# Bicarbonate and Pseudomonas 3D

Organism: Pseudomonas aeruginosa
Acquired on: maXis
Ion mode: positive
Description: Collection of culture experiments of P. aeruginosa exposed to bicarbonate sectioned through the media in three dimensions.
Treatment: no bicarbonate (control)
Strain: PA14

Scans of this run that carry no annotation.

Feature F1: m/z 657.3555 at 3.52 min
# STRONG [> 15 %]
126.053 168.122 203.103 217.140 237.159 300.153 301.164 428.022 624.646 657.357

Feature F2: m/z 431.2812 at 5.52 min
# STRONG [> 15 %]
101.055 122.063 151.109 196.146 226.159 260.165 279.990 311.311 341.259 398.146

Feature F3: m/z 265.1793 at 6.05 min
# STRONG [> 15 %]
130.061 145.049 159.065 183.066 184.074 196.074 197.083 210.091
# WEAK [≤ 15 %]
167.072 168.079

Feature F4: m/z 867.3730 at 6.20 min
# STRONG [> 15 %]
437.197 453.169 454.171 455.167 487.296 755.219
# WEAK [≤ 15 %]
116.951 456.185 465.762 605.557

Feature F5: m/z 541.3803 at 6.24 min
# STRONG [> 15 %]
270.186 271.188 272.199 273.205
# WEAK [≤ 15 %]
197.028 268.945 272.261 313.164 373.225 520.653

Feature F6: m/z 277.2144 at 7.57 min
# STRONG [> 15 %]
149.022 175.060
# WEAK [≤ 15 %]
121.027 122.029 147.067 150.020 176.066 188.075 202.085 233.136

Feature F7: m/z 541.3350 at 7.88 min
# STRONG [> 15 %]
169.041 211.128 225.149 264.269 265.269 282.273 297.235 357.191 395.275 541.332

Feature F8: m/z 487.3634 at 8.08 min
# STRONG [> 15 %]
487.362
# WEAK [≤ 15 %]
111.066 158.970 240.096 265.117 304.237 321.236 369.212 420.344 467.344

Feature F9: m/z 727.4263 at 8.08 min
# STRONG [> 15 %]
227.133 363.293 415.293 435.310 581.365 727.423
# WEAK [≤ 15 %]
221.015 275.146 402.312 403.249

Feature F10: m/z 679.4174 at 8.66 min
# STRONG [> 15 %]
679.419
# WEAK [≤ 15 %]
186.076 267.123 268.123 321.203 321.243 323.182 381.243 417.186 529.320

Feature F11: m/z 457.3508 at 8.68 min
# STRONG [> 15 %]
457.350
# WEAK [≤ 15 %]
99.076 133.101 135.120 137.129 173.092 178.012 217.999 278.107 302.159

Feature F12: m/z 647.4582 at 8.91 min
# STRONG [> 15 %]
156.147 242.083 307.085 335.216 336.226 361.003 363.307 377.312 390.325 405.151

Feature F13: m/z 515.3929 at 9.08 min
# STRONG [> 15 %]
85.098 120.057 149.058 175.109 220.131 239.240 248.131 249.131 257.251 515.392

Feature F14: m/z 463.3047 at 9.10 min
# STRONG [> 15 %]
140.066 229.169 351.182 461.332 463.309
# WEAK [≤ 15 %]
149.100 193.098 338.161 420.316 459.116

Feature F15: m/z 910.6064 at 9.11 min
# STRONG [> 15 %]
162.075 577.521 578.525
# WEAK [≤ 15 %]
144.062 163.077 314.290 560.502 577.723 579.533 697.486

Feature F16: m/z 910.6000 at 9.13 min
# STRONG [> 15 %]
162.074 313.268 577.514 578.521 910.609
# WEAK [≤ 15 %]
163.075 334.087 340.289 560.497 579.531

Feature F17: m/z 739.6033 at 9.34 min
# STRONG [> 15 %]
381.296 382.301
# WEAK [≤ 15 %]
120.964 164.006 356.060 383.303 415.213 577.513 599.508 697.482

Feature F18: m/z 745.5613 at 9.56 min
# STRONG [> 15 %]
184.074 247.249 603.536 604.553 605.545
# WEAK [≤ 15 %]
395.242 575.504 601.500 606.545 743.492

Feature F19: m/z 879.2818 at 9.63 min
# STRONG [> 15 %]
471.106 472.111 473.105 474.103
# WEAK [≤ 15 %]
172.111 173.121 373.063 471.179 476.095 551.348

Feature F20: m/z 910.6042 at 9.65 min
# STRONG [> 15 %]
162.075 577.519 578.520 910.605
# WEAK [≤ 15 %]
165.167 313.272 575.509 577.609 579.539 741.517

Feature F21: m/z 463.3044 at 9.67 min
# STRONG [> 15 %]
95.048 149.061 237.086 242.281 277.104 351.175 445.362 461.373 463.303
# WEAK [≤ 15 %]
218.087

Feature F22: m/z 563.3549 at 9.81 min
# STRONG [> 15 %]
179.071 197.081 198.087 282.279 391.206 451.235 503.330 560.386 561.399 563.356

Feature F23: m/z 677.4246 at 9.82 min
# STRONG [> 15 %]
223.126 253.111 280.088 321.237 505.279 506.275 617.395 618.408 675.460 677.425

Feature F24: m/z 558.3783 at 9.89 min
# STRONG [> 15 %]
190.125 237.131 254.143 336.136 388.247 446.246 448.264 515.397 558.377
# WEAK [≤ 15 %]
343.227

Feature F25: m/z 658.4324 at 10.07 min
# STRONG [> 15 %]
292.153 598.406 658.429
# WEAK [≤ 15 %]
228.135 246.148 274.144 293.158 486.283 546.310 599.412

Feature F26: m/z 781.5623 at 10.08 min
# STRONG [> 15 %]
391.285 392.288 413.266 414.272
# WEAK [≤ 15 %]
301.143 302.147 304.202 393.295 413.329 415.273

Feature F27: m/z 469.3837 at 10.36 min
# STRONG [> 15 %]
172.114 254.245 466.530 467.533 469.386
# WEAK [≤ 15 %]
116.047 157.127 173.118 286.296 442.163

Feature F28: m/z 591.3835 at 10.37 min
# STRONG [> 15 %]
229.076 264.270 479.263 481.272 591.388
# WEAK [≤ 15 %]
193.054 213.073 214.081 251.149 589.491

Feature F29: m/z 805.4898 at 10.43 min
# STRONG [> 15 %]
415.176 416.173 471.237 472.243 527.306 528.315 563.228 581.231 619.271 619.301

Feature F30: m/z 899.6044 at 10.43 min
# STRONG [> 15 %]
219.175 899.606
# WEAK [≤ 15 %]
143.879 219.201 277.088 296.074 438.262 641.835 895.992 897.626
